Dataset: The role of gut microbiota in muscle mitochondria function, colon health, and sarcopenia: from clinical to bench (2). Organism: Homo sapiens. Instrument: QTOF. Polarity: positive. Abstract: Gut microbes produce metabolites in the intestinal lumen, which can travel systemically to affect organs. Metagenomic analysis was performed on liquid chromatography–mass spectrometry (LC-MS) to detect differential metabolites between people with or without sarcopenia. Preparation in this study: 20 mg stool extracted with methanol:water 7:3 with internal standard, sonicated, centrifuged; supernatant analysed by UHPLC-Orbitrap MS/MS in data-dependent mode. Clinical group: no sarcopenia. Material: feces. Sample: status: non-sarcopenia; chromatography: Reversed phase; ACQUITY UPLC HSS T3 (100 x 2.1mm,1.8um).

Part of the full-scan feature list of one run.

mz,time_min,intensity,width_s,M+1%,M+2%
136.923,3.24,2.9e2,5,-,-
309.170,3.24,2.8e2,2,-,-
227.128,3.25,7.5e2,24,-,-
238.154,3.25,5.0e2,2,-,-
215.174,3.25,5.0e2,2,-,-
278.147,3.25,2.9e2,2,-,-
211.133,3.26,6.0e2,22,-,-
241.099,3.26,5.2e2,6,-,-
289.161,3.27,8.0e2,5,-,-
209.117,3.27,8.0e2,21,-,-
409.116,3.27,7.4e2,2,-,-
165.091,3.27,6.0e2,22,-,-
164.144,3.27,4.2e2,4,-,-
239.127,3.27,3.6e2,4,-,-
359.227,3.27,3.2e2,2,-,-
285.099,3.28,1.2e3,6,-,-
167.106,3.28,1.1e3,23,-,-
411.284,3.28,8.4e2,8,-,-
227.086,3.28,8.1e2,2,-,-
267.078,3.28,7.5e2,2,-,-
328.210,3.28,6.4e2,2,-,-
307.201,3.28,5.4e2,2,-,-
84.081,3.28,4.1e2,3,-,-
384.094,3.28,3.5e2,2,-,-
177.948,3.28,3.4e2,7,-,-
281.137,3.28,2.8e2,2,-,-
199.144,3.29,5.9e2,2,-,-
94.041,3.29,2.8e2,4,-,-
341.218,3.29,9.7e2,4,-,-
221.125,3.29,3.5e2,2,-,-
232.003,3.29,2.8e2,10,-,-
302.207,3.31,3.8e2,3,-,-
208.170,3.32,3.5e2,3,-,-
273.136,3.32,2.6e2,2,-,-
516.300,3.34,6.3e2,3,-,-
521.255,3.34,4.5e2,3,-,-
120.081,3.34,7.2e2,4,-,-
254.153,3.35,1.2e3,4,-,-
406.129,3.35,6.3e2,3,-,-
250.180,3.36,8.1e2,3,-,-
393.151,3.37,1.3e3,3,-,-
346.213,3.37,7.4e2,3,-,-
347.124,3.38,1.1e3,3,-,-
410.207,3.38,6.2e2,3,-,-
495.240,3.38,1.3e3,3,-,-
194.154,3.38,8.3e2,3,-,-
534.310,3.39,4.0e2,2,-,-
316.223,3.39,3.3e2,2,-,-
392.218,3.40,4.3e2,4,-,-
205.170,3.42,1.1e3,7,-,-
228.171,3.42,8.5e2,3,-,-
281.093,3.42,3.9e2,4,-,-
177.948,3.42,2.6e2,6,-,-
160.134,3.42,2.3e2,2,-,-
221.126,3.43,1.6e3,2,-,-
114.128,3.43,8.1e2,2,-,-
70.065,3.43,4.9e2,2,-,-
115.087,3.43,1.3e3,3,-,-
411.285,3.43,4.2e2,11,-,-
272.095,3.43,4.1e2,2,-,-
297.180,3.43,3.7e2,2,-,-
355.233,3.44,8.8e2,4,-,-
314.175,3.44,8.6e2,5,-,-
208.170,3.44,3.8e2,3,-,-
338.206,3.45,2.7e2,3,-,-
127.075,3.45,2.4e2,3,-,-
232.154,3.46,1.6e3,3,-,-
560.327,3.46,1.1e3,2,-,-
214.144,3.46,8.9e2,2,-,-
299.160,3.46,8.1e2,3,-,-
311.207,3.46,6.8e2,3,-,-
321.141,3.46,5.3e2,3,-,-
269.137,3.46,4.2e2,29,-,-
285.130,3.46,4.1e2,3,-,-
342.201,3.46,3.9e2,2,-,-
208.134,3.46,3.3e2,2,-,-
184.096,3.47,1.3e3,5,-,-
565.282,3.47,6.9e2,2,-,-
253.153,3.47,5.6e2,2,-,-
330.202,3.47,4.9e2,3,-,-
423.202,3.47,4.2e2,2,-,-
413.300,3.47,3.5e2,5,-,-
109.064,3.47,3.5e2,4,-,-
340.225,3.48,5.7e2,5,-,-
414.202,3.48,5.0e2,4,-,-
197.118,3.48,3.0e2,3,-,-
94.041,3.48,2.9e2,9,-,-
165.091,3.48,4.6e2,35,-,-
365.172,3.48,4.3e2,2,-,-
113.060,3.48,3.8e2,6,-,-
126.092,3.48,3.3e2,3,-,-
304.154,3.49,1.2e3,4,25,-
283.116,3.49,5.9e2,8,-,-
207.100,3.49,5.1e2,9,-,-
104.993,3.49,4.5e2,27,-,-
386.217,3.50,6.0e2,4,-,-
313.212,3.50,5.6e2,2,-,-
266.139,3.50,5.0e2,2,-,-
361.187,3.50,4.2e2,4,-,-
132.102,3.50,4.1e2,16,-,-
503.305,3.51,1.3e3,2,-,-
546.257,3.51,5.2e2,2,-,-
534.311,3.52,1.6e3,2,23,-
539.266,3.52,8.7e2,3,-,-
271.039,3.52,6.0e2,2,-,-
304.999,3.52,4.9e2,2,-,-
283.093,3.52,4.0e2,2,-,-
128.050,3.53,1.3e3,3,-,-
121.101,3.53,1.0e3,3,-,-
191.107,3.53,8.7e2,3,-,-
448.117,3.53,8.7e2,4,-,-
236.029,3.53,7.1e2,3,-,-
210.111,3.53,5.9e2,2,-,-
211.039,3.53,5.5e2,2,-,-
421.070,3.53,5.4e2,2,-,-
132.045,3.53,5.2e2,2,-,-
469.262,3.53,4.7e2,3,-,-
290.033,3.53,4.3e2,2,-,-
170.118,3.53,4.0e2,2,-,-
100.077,3.53,3.3e2,14,-,-
209.117,3.53,1.3e3,5,-,-
207.094,3.53,1.3e3,5,-,-
227.128,3.53,1.1e3,7,-,-
106.505,3.53,1.0e3,3,-,-
321.218,3.53,7.6e2,3,-,-
344.254,3.53,5.4e2,9,-,-
86.061,3.53,5.2e2,3,-,-
91.055,3.53,4.9e2,5,-,-
115.511,3.53,4.4e2,2,-,-
245.138,3.53,3.3e2,2,-,-
181.086,3.54,2.8e2,4,-,-
79.055,3.54,2.5e2,3,-,-
320.149,3.55,1.0e3,4,-,-
287.113,3.55,4.3e2,2,-,-
410.208,3.55,3.1e2,3,-,-
413.299,3.55,2.9e2,4,-,-
124.076,3.56,9.6e2,3,-,-
239.089,3.56,5.7e2,4,-,-
241.192,3.56,3.9e2,3,-,-
153.091,3.56,3.8e2,4,-,-
415.317,3.57,7.9e2,4,-,-
361.116,3.57,5.1e2,2,-,-
183.138,3.57,3.5e2,2,-,-
426.273,3.57,3.5e2,2,-,-
414.202,3.57,3.3e2,6,-,-
195.102,3.57,2.8e2,4,-,-
604.352,3.58,1.5e3,3,34,-
107.086,3.58,3.4e2,3,-,-
609.307,3.58,7.9e2,2,-,-
315.228,3.58,6.2e2,4,-,-
223.094,3.58,4.1e2,30,-,-
141.091,3.58,3.3e2,3,-,-
269.175,3.59,7.5e2,2,-,-
87.044,3.59,6.3e2,46,-,-
182.129,3.59,4.4e2,2,-,-
123.081,3.59,3.4e2,16,-,-
344.206,3.60,1.1e3,3,-,-
462.272,3.60,9.0e2,2,-,-
93.070,3.60,4.9e2,4,-,-
95.086,3.60,4.4e2,9,-,-
283.153,3.60,3.9e2,39,-,-
342.202,3.60,3.4e2,3,-,-
253.104,3.60,2.9e2,6,-,-
177.948,3.60,2.8e2,6,-,-
151.075,3.60,2.8e2,4,-,-
297.168,3.60,2.8e2,8,-,-
255.119,3.60,2.5e2,5,-,-
301.249,3.61,4.8e2,2,-,-
547.330,3.63,6.8e2,2,-,-
424.120,3.63,6.7e2,3,-,-
578.337,3.63,8.8e2,3,-,-
583.292,3.63,5.4e2,2,-,-
321.217,3.64,9.2e2,4,-,-
360.228,3.64,8.2e2,3,-,-
257.140,3.65,7.8e2,4,-,-
241.104,3.65,5.4e2,11,-,-
309.181,3.65,4.3e2,4,-,-
285.099,3.65,3.2e2,11,-,-
272.112,3.66,7.7e2,2,-,-
277.068,3.66,6.8e2,2,-,-
209.080,3.66,5.3e2,2,-,-
295.116,3.66,5.2e2,3,-,-
317.100,3.67,1.1e3,3,-,-
361.113,3.67,6.1e2,3,-,-
178.160,3.67,5.5e2,6,-,-
297.132,3.67,4.3e2,6,-,-
124.076,3.67,4.3e2,2,-,-
324.190,3.67,3.5e2,4,-,-
395.288,3.67,3.2e2,3,-,-
183.138,3.67,3.0e2,4,-,-
164.071,3.68,9.7e2,2,-,-
279.120,3.68,6.9e2,29,-,-
388.231,3.68,3.1e2,2,-,-
653.334,3.68,1.1e3,2,-,-
281.136,3.68,7.4e2,29,-,-
193.122,3.68,4.4e2,13,-,-
69.995,3.68,3.6e2,12,-,-
211.133,3.69,1.4e3,4,-,-
251.126,3.69,6.3e2,12,-,-
286.248,3.69,4.7e2,2,-,-
